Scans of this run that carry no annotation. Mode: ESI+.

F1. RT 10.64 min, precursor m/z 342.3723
strong (>30%): 272.2957 340.3945
medium (5-30%): 164.0415 206.0078 254.2847 255.2984 256.2973 273.2972 310.3534 311.3630 340.2037 340.3630

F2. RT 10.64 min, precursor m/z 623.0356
strong (>30%): 540.0037 558.0146 620.7092 623.0355
medium (5-30%): 289.9450 300.3241 351.9578 393.9720 413.9726 415.9749 455.9904 475.9982 477.9870 604.6573

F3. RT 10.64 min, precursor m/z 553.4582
strong (>30%): 296.3306 356.3896 550.5925 551.5977 551.6347
medium (5-30%): 267.2681 282.3145 284.3272 297.3057 297.3352 298.3498 338.3799 357.3937 534.5975

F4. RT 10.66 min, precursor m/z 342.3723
strong (>30%): 272.2938 340.3945
medium (5-30%): 189.1249 226.2474 244.1147 254.2778 273.2994

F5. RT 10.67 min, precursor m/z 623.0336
strong (>30%): 455.9830 477.9909 540.0064 620.7056 623.0324
medium (5-30%): 289.9456 300.3249 331.9500 393.9655 413.9742 415.9733 475.9952 541.0023 620.6356

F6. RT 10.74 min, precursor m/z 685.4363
strong (>30%): 685.4352
medium (5-30%): 189.0603 323.1499 505.3385 683.5309 683.5897
weak (<5%): 167.0605 241.1441 359.0220 415.0287 428.2302 643.4404 643.5126

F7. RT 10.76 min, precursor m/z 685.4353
strong (>30%): 685.4362
medium (5-30%): 217.1930 239.1010 282.2603 323.1147 323.1362 324.1328 505.3362 506.3609 618.4716 683.4433
weak (<5%): 122.9815 321.2214 553.3374

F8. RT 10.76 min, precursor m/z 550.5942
strong (>30%): 267.2673 356.3871 550.5903
medium (5-30%): 268.2718 284.3311 296.3321 298.3058 298.3436 503.4379 534.5934 548.5974
weak (<5%): 137.1308 253.1157 317.1331

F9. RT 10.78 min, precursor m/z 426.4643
strong (>30%): 338.3792 424.4872
medium (5-30%): 172.2092 200.2355 233.0683 254.2826 256.3011 272.2950 300.3260 310.3402 326.3813 339.3814 380.3905 382.4070

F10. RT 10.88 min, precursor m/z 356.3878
strong (>30%): 354.4101
medium (5-30%): 310.3499
weak (<5%): 268.3047 296.3259 311.3540 356.3874

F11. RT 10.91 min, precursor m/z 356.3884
strong (>30%): 300.3255 354.4084
medium (5-30%): 268.2957 282.3176 301.3212 310.3448 311.3468
weak (<5%): 185.0115 240.2714 284.3280 286.3069 302.3401 338.3827

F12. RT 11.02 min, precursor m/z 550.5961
strong (>30%): 356.3868 550.5971
medium (5-30%): 95.0875 171.1197 267.2581 268.2704 272.2976 284.3192 296.3293 297.3417 338.3737 357.3926 534.5968 548.6127

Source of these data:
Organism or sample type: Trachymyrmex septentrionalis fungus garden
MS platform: maXis
Extract: dichloromethane:methanol 2:1
Method: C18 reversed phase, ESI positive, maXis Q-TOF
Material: fungus garden
Dataset: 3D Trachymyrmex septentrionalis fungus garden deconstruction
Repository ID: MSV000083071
